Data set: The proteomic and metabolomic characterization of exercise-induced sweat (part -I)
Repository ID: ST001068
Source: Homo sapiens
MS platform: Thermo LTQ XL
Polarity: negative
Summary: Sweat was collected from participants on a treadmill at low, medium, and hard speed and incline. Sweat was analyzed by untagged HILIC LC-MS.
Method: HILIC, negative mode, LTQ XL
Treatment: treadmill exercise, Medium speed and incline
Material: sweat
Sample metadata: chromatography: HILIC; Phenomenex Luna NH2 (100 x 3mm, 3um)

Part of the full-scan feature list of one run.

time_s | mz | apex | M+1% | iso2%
12 | 193.055 | 2.8e4 | - | -
13 | 186.800 | 2.7e4 | - | -
13 | 128.960 | 3.5e4 | - | -
18 | 186.800 | 3.0e4 | - | -
20 | 186.807 | 3.2e4 | - | -
21 | 128.960 | 3.9e4 | - | -
21 | 129.056 | 2.1e4 | - | -
22 | 257.070 | 4.4e4 | - | -
23 | 193.055 | 2.8e4 | - | -
24 | 186.805 | 3.3e4 | - | -
26 | 128.960 | 2.8e4 | - | -
29 | 193.055 | 2.5e4 | - | -
32 | 188.987 | 6.3e4 | - | -
33 | 293.179 | 3.8e4 | - | -
33 | 309.175 | 5.7e4 | - | -
33 | 265.148 | 5.4e5 | 14 | -
33 | 186.799 | 2.8e4 | - | -
34 | 187.042 | 2.0e6 | 6 | -
34 | 186.046 | 5.1e5 | - | -
34 | 137.010 | 2.3e4 | - | -
36 | 339.201 | 4.7e4 | - | -
36 | 311.169 | 1.8e5 | - | -
36 | 325.184 | 1.2e5 | - | -
36 | 172.911 | 6.4e4 | - | -
37 | 297.154 | 9.9e4 | - | -
37 | 126.905 | 2.8e5 | - | -
37 | 391.234 | 6.0e4 | - | -
37 | 363.203 | 3.3e4 | - | -
38 | 184.073 | 1.3e5 | - | -
38 | 112.986 | 2.2e6 | 2 | -
38 | 158.991 | 8.2e4 | - | -
39 | 227.129 | 7.7e4 | - | -
39 | 211.062 | 3.5e5 | - | -
39 | 187.098 | 1.1e5 | - | -
40 | 110.976 | 2.6e5 | - | -
40 | 195.954 | 2.5e4 | - | -
40 | 267.120 | 1.5e5 | - | -
41 | 146.966 | 1.6e5 | - | -
41 | 107.994 | 6.8e4 | - | -
41 | 121.030 | 3.6e4 | - | -
41 | 165.020 | 1.8e5 | - | -
41 | 115.004 | 6.4e4 | - | -
41 | 124.984 | 4.5e4 | - | -
41 | 137.026 | 2.9e4 | - | -
43 | 186.823 | 2.9e4 | - | -
43 | 133.992 | 4.4e4 | - | -
43 | 251.134 | 1.9e4 | - | -
44 | 240.101 | 1.3e5 | - | -
44 | 242.098 | 5.0e4 | - | -
44 | 204.125 | 3.2e5 | 11 | -
44 | 250.130 | 2.4e5 | - | -
45 | 284.052 | 3.1e4 | - | -
45 | 286.048 | 3.3e4 | - | -
47 | 216.962 | 1.9e5 | - | -
47 | 218.960 | 1.8e5 | - | -
47 | 272.944 | 5.8e4 | - | -
47 | 270.946 | 5.5e4 | - | -
47 | 257.071 | 3.4e4 | - | -
47 | 186.795 | 3.2e4 | - | -
47 | 145.051 | 1.3e5 | - | -
48 | 137.036 | 1.8e6 | 6 | -
48 | 124.925 | 7.0e5 | - | -
48 | 126.923 | 6.7e5 | - | -
48 | 158.018 | 2.1e5 | - | -
48 | 143.035 | 1.6e5 | - | -
48 | 226.996 | 4.9e4 | - | -
48 | 117.020 | 4.2e4 | - | -
48 | 157.015 | 2.7e6 | - | -
48 | 114.028 | 8.8e4 | - | -
49 | 191.074 | 4.2e4 | - | -
49 | 159.019 | 3.8e4 | - | -
49 | 113.025 | 1.7e6 | - | -
49 | 112.017 | 7.4e4 | - | -
49 | 137.047 | 4.1e5 | - | -
49 | 173.010 | 4.8e4 | - | -
50 | 131.072 | 4.6e4 | - | -
50 | 100.961 | 6.8e4 | - | -
51 | 189.058 | 7.9e4 | - | -
51 | 103.004 | 3.0e5 | - | -
52 | 131.036 | 8.7e5 | 6 | -
52 | 257.070 | 9.5e4 | - | -
52 | 163.062 | 4.0e4 | - | -
53 | 129.056 | 6.0e5 | - | -
53 | 117.056 | 5.1e5 | - | -
53 | 186.811 | 3.2e4 | - | -
53 | 106.042 | 3.1e5 | - | -
53 | 130.059 | 5.2e4 | - | -
53 | 118.059 | 3.7e4 | - | -
54 | 135.031 | 6.7e4 | - | -
54 | 115.041 | 1.1e6 | 5 | -
54 | 209.067 | 7.7e4 | - | -
54 | 193.054 | 5.4e4 | - | -
55 | 199.038 | 4.4e4 | - | -
55 | 171.067 | 7.5e4 | - | -
55 | 103.041 | 3.0e4 | - | -
56 | 117.020 | 5.0e6 | 4 | 1
56 | 147.030 | 4.2e4 | - | -
58 | 189.057 | 5.0e4 | - | -
60 | 157.037 | 4.5e4 | - | -
60 | 103.041 | 2.6e5 | - | -
60 | 199.038 | 3.1e4 | - | -
62 | 189.057 | 3.4e4 | - | -
62 | 128.960 | 3.0e4 | - | -
63 | 202.109 | 9.1e4 | - | -
63 | 151.027 | 5.9e4 | - | -
64 | 186.805 | 2.8e4 | - | -
65 | 117.020 | 4.3e4 | - | -
66 | 151.026 | 4.0e4 | - | -
66 | 205.024 | 6.5e4 | - | -
67 | 225.052 | 5.2e4 | - | -
67 | 137.036 | 1.8e7 | 6 | -
67 | 183.042 | 2.2e6 | 8 | -
67 | 186.814 | 3.7e4 | - | -
69 | 187.042 | 1.9e6 | - | -
69 | 186.046 | 4.2e5 | - | -
69 | 173.013 | 5.6e5 | - | -
69 | 186.806 | 2.1e5 | - | -
69 | 188.093 | 2.0e5 | - | -
69 | 117.019 | 1.8e5 | - | -
69 | 175.010 | 1.8e5 | - | -
70 | 221.013 | 1.8e5 | - | -
70 | 188.046 | 1.5e5 | - | -
70 | 215.033 | 6.9e4 | - | -
70 | 227.068 | 1.1e6 | - | -
71 | 197.808 | 3.2e5 | - | -
72 | 195.811 | 2.1e5 | - | -
72 | 199.805 | 1.2e5 | - | -
72 | 135.030 | 1.3e7 | 4 | -
72 | 179.057 | 6.4e6 | 7 | -
73 | 187.042 | 2.2e6 | - | -
73 | 186.046 | 4.3e5 | - | -
75 | 125.002 | 3.3e6 | 4 | 32
76 | 186.806 | 4.8e4 | - | -
77 | 256.061 | 1.6e5 | - | -
77 | 133.015 | 1.4e5 | - | -
78 | 173.013 | 2.4e5 | - | -
78 | 175.010 | 9.3e4 | - | -
79 | 301.985 | 3.7e4 | - | -
81 | 193.980 | 5.5e4 | - | -
81 | 126.981 | 7.1e4 | - | -
82 | 215.033 | 3.9e5 | - | -
82 | 217.030 | 1.1e5 | - | -
82 | 106.923 | 4.3e4 | - | -
82 | 108.920 | 3.5e4 | - | -
82 | 303.981 | 3.1e4 | - | -
83 | 140.976 | 3.4e5 | - | -
83 | 142.973 | 3.1e5 | - | -
83 | 144.971 | 1.1e5 | - | -
83 | 125.947 | 9.5e4 | - | -
83 | 195.977 | 7.3e4 | - | -
83 | 123.950 | 9.4e4 | - | -
83 | 164.012 | 3.9e4 | - | -
84 | 179.057 | 1.1e5 | - | -
84 | 225.063 | 7.9e4 | - | -
84 | 247.042 | 4.6e4 | - | -
85 | 241.120 | 1.1e5 | - | -
85 | 277.097 | 6.2e4 | - | -
86 | 187.042 | 3.7e5 | - | -
86 | 186.046 | 9.3e4 | - | -
86 | 128.036 | 2.7e5 | - | -
86 | 183.042 | 7.5e4 | - | -
86 | 138.039 | 5.5e4 | - | -
86 | 115.004 | 3.9e4 | - | -
86 | 133.015 | 6.0e5 | - | -
86 | 231.033 | 6.2e4 | - | -
87 | 136.034 | 3.8e4 | - | -
87 | 130.051 | 2.8e4 | - | -
87 | 231.032 | 4.7e4 | - | -
89 | 160.062 | 1.1e5 | - | -
90 | 100.962 | 4.1e4 | - | -
91 | 136.034 | 3.1e4 | - | -
92 | 173.028 | 3.6e4 | - | -
95 | 263.081 | 6.2e4 | - | -
95 | 227.104 | 2.3e5 | - | -
96 | 186.810 | 3.5e4 | - | -
98 | 186.828 | 3.5e4 | - | -
98 | 100.961 | 4.5e4 | - | -
100 | 186.796 | 3.2e4 | - | -
101 | 257.071 | 4.3e4 | - | -
102 | 128.036 | 2.7e4 | - | -
104 | 157.014 | 3.0e4 | - | -
105 | 175.025 | 4.6e5 | 8 | -
109 | 129.056 | 3.1e4 | - | -
112 | 186.792 | 2.5e4 | - | -
113 | 129.056 | 2.4e4 | - | -
113 | 187.042 | 3.8e4 | - | -
114 | 257.070 | 3.6e4 | - | -
115 | 186.805 | 3.8e4 | - | -
115 | 247.041 | 3.2e4 | - | -
117 | 101.025 | 2.8e4 | - | -
118 | 145.015 | 1.3e5 | - | -
119 | 105.020 | 8.1e4 | - | -
120 | 129.056 | 3.2e4 | - | -
121 | 186.813 | 4.0e4 | - | -
122 | 257.070 | 3.4e4 | - | -
123 | 128.960 | 2.5e4 | - | -
126 | 186.815 | 3.2e4 | - | -
126 | 257.070 | 4.5e4 | - | -
127 | 129.056 | 3.1e4 | - | -
130 | 133.015 | 3.7e4 | - | -
130 | 124.008 | 1.3e5 | - | -
133 | 257.070 | 3.5e4 | - | -
133 | 128.960 | 2.7e4 | - | -
133 | 186.805 | 2.6e4 | - | -
133 | 129.056 | 2.6e4 | - | -
134 | 137.010 | 2.9e4 | - | -
136 | 186.813 | 2.5e4 | - | -
137 | 257.070 | 3.0e4 | - | -
138 | 247.041 | 2.9e4 | - | -
141 | 146.046 | 2.4e5 | - | -
141 | 128.960 | 3.1e4 | - | -
143 | 186.802 | 3.2e4 | - | -
143 | 129.056 | 2.3e4 | - | -
144 | 247.041 | 2.9e4 | - | -
144 | 186.817 | 3.0e4 | - | -
145 | 186.794 | 2.8e4 | - | -
146 | 199.072 | 5.3e4 | - | -
146 | 128.960 | 3.0e4 | - | -
149 | 129.056 | 2.0e4 | - | -
150 | 167.022 | 1.2e5 | - | -
151 | 128.960 | 3.2e4 | - | -
155 | 257.070 | 4.3e4 | - | -
155 | 129.056 | 3.3e4 | - | -
157 | 186.793 | 2.7e4 | - | -
160 | 257.070 | 1.1e5 | - | -
160 | 249.036 | 4.0e4 | - | -
162 | 247.042 | 1.2e5 | - | -
162 | 193.054 | 6.5e4 | - | -
162 | 249.038 | 4.0e4 | - | -
163 | 128.960 | 4.0e4 | - | -
164 | 129.056 | 3.2e4 | - | -
165 | 174.099 | 2.6e4 | - | -
166 | 340.108 | 7.4e4 | - | -
168 | 173.010 | 5.5e4 | - | -
169 | 258.082 | 1.1e5 | - | -
169 | 128.019 | 1.1e5 | - | -
170 | 257.079 | 1.1e6 | - | -
170 | 130.040 | 1.5e5 | - | -
170 | 128.058 | 9.8e4 | - | -
170 | 128.062 | 4.5e4 | - | -
171 | 164.012 | 9.9e4 | - | -
171 | 175.045 | 8.2e4 | - | -
171 | 196.023 | 6.1e4 | - | -
171 | 279.060 | 1.2e5 | - | -
171 | 100.961 | 5.8e4 | - | -
172 | 128.036 | 3.0e7 | 5 | -
172 | 174.041 | 1.1e6 | - | -
172 | 134.050 | 5.8e4 | - | -
174 | 229.084 | 4.6e4 | - | -
175 | 340.108 | 5.7e4 | - | -
175 | 128.048 | 1.5e5 | - | -
176 | 133.015 | 3.3e4 | - | -
176 | 186.810 | 3.7e4 | - | -
179 | 128.960 | 2.4e4 | - | -
182 | 186.796 | 2.9e4 | - | -
183 | 129.056 | 2.7e4 | - | -
190 | 129.056 | 3.0e4 | - | -
191 | 128.960 | 2.9e4 | - | -
192 | 247.041 | 5.9e4 | - | -
194 | 128.960 | 3.0e4 | - | -
196 | 154.058 | 7.1e4 | - | -
197 | 193.054 | 4.0e4 | - | -
197 | 186.799 | 2.7e4 | - | -
206 | 129.056 | 2.9e4 | - | -
210 | 129.056 | 2.9e4 | - | -
210 | 247.041 | 5.3e4 | - | -
210 | 129.039 | 3.2e4 | - | -
212 | 186.812 | 3.3e4 | - | -
213 | 257.070 | 1.2e5 | - | -
213 | 193.054 | 7.0e4 | - | -
215 | 186.823 | 2.7e4 | - | -
219 | 129.056 | 3.0e4 | - | -
220 | 118.932 | 2.8e4 | - | -
223 | 186.809 | 3.7e4 | - | -
223 | 380.845 | 4.9e4 | - | -
223 | 298.882 | 3.1e4 | - | -
223 | 172.986 | 4.3e4 | - | -
224 | 186.801 | 2.7e4 | - | -
226 | 215.068 | 6.4e4 | - | -
228 | 118.931 | 2.4e4 | - | -
228 | 186.812 | 3.8e4 | - | -
229 | 129.963 | 1.1e5 | - | -
230 | 129.056 | 2.7e4 | - | -
231 | 186.801 | 3.6e4 | - | -
231 | 380.844 | 6.9e4 | - | -
231 | 298.882 | 4.1e4 | - | -
233 | 172.986 | 3.9e4 | - | -
233 | 128.960 | 4.7e6 | - | -
233 | 212.922 | 3.7e5 | - | -
233 | 130.958 | 3.4e5 | - | -
233 | 296.883 | 1.9e5 | - | -
233 | 118.931 | 3.0e4 | - | -
233 | 214.919 | 6.6e4 | - | -
235 | 186.808 | 2.9e4 | - | -
235 | 129.056 | 3.1e4 | - | -
238 | 298.881 | 3.8e4 | - | -
239 | 129.056 | 3.0e4 | - | -
241 | 264.029 | 6.8e4 | - | -
242 | 274.056 | 1.0e5 | - | -
246 | 186.807 | 3.3e4 | - | -
247 | 118.932 | 2.4e4 | - | -
249 | 129.056 | 3.3e4 | - | -
254 | 129.056 | 2.8e4 | - | -
262 | 129.056 | 2.7e4 | - | -
266 | 196.948 | 4.6e4 | - | -
271 | 102.957 | 3.0e4 | - | -
271 | 452.923 | 1.8e5 | - | -
271 | 520.911 | 8.9e4 | - | -
271 | 112.997 | 6.5e4 | - | -
273 | 180.973 | 1.7e6 | - | -
273 | 249.965 | 5.8e4 | - | -
274 | 186.809 | 4.3e4 | - | -
274 | 316.948 | 5.2e5 | - | -
274 | 384.936 | 2.5e5 | - | -
275 | 114.990 | 1.0e5 | - | -
275 | 181.977 | 7.2e4 | - | -
275 | 157.012 | 1.0e5 | - | -
275 | 102.957 | 3.8e4 | - | -
275 | 248.961 | 1.1e6 | - | -
276 | 112.986 | 1.3e7 | 2 | -
276 | 137.035 | 3.2e4 | - | -
277 | 112.997 | 4.8e4 | - | -
280 | 102.957 | 4.0e4 | - | -
281 | 112.996 | 5.5e4 | - | -
284 | 102.957 | 3.5e4 | - | -
287 | 137.037 | 3.4e4 | - | -
287 | 186.803 | 3.0e4 | - | -
288 | 186.812 | 3.5e4 | - | -
292 | 186.801 | 3.1e4 | - | -
292 | 128.960 | 1.5e5 | - | -
292 | 129.056 | 3.4e4 | - | -
295 | 186.787 | 2.7e4 | - | -
297 | 114.990 | 2.7e4 | - | -
299 | 129.056 | 3.1e4 | - | -
302 | 186.808 | 3.0e4 | - | -
303 | 137.036 | 2.7e4 | - | -
304 | 186.788 | 3.2e4 | - | -
305 | 186.801 | 3.0e4 | - | -
306 | 129.056 | 3.3e4 | - | -
308 | 186.808 | 3.0e4 | - | -
310 | 186.039 | 3.4e4 | - | -
313 | 121.030 | 2.2e4 | - | -
313 | 186.809 | 3.5e4 | - | -
316 | 186.802 | 3.1e4 | - | -
317 | 257.069 | 2.6e4 | - | -
317 | 129.057 | 2.6e4 | - | -
323 | 121.030 | 2.2e4 | - | -
324 | 118.051 | 3.0e5 | - | -
324 | 123.062 | 1.2e5 | - | -
325 | 257.070 | 1.2e5 | - | -
325 | 193.055 | 6.6e4 | - | -
325 | 186.816 | 3.0e4 | - | -
327 | 129.056 | 3.0e4 | - | -
329 | 186.814 | 3.1e4 | - | -
332 | 166.016 | 2.4e4 | - | -
333 | 129.056 | 2.6e4 | - | -
334 | 186.814 | 3.4e4 | - | -
335 | 180.973 | 3.8e4 | - | -
338 | 129.056 | 2.7e4 | - | -
340 | 129.056 | 2.8e4 | - | -
341 | 186.808 | 3.0e4 | - | -
343 | 231.060 | 7.3e4 | - | -
344 | 130.063 | 2.9e4 | - | -
345 | 257.070 | 3.5e4 | - | -
345 | 172.023 | 1.6e5 | - | -
345 | 104.036 | 3.3e6 | 3 | -
345 | 108.043 | 2.8e5 | - | -
346 | 150.041 | 8.6e4 | - | -
346 | 131.047 | 2.3e5 | - | -
348 | 129.056 | 3.2e4 | - | -
348 | 137.036 | 2.6e4 | - | -
349 | 145.063 | 5.0e4 | - | -
350 | 186.805 | 3.1e4 | - | -
352 | 105.039 | 3.2e4 | - | -
355 | 257.070 | 4.9e4 | - | -
355 | 193.054 | 2.9e4 | - | -
356 | 166.015 | 2.4e4 | - | -
358 | 121.030 | 3.1e4 | - | -
363 | 186.826 | 2.5e4 | - | -
365 | 265.096 | 3.6e4 | - | -
366 | 121.030 | 3.1e4 | - | -
367 | 166.016 | 2.4e4 | - | -
367 | 186.800 | 2.9e4 | - | -
369 | 129.056 | 3.2e4 | - | -
370 | 166.015 | 2.1e4 | - | -
371 | 137.037 | 2.9e4 | - | -
373 | 174.041 | 6.0e4 | - | -
373 | 186.825 | 2.1e4 | - | -
374 | 186.810 | 2.8e4 | - | -
377 | 129.056 | 3.4e4 | - | -
377 | 121.030 | 2.8e4 | - | -
379 | 174.089 | 3.3e6 | 6 | -
379 | 131.083 | 2.4e5 | - | -
379 | 349.185 | 2.1e5 | - | -
379 | 220.094 | 1.5e5 | - | -
379 | 242.076 | 6.4e4 | - | -
383 | 175.073 | 5.1e4 | - | -
383 | 121.030 | 3.1e4 | - | -
386 | 166.015 | 2.2e4 | - | -
387 | 152.060 | 2.1e6 | - | -
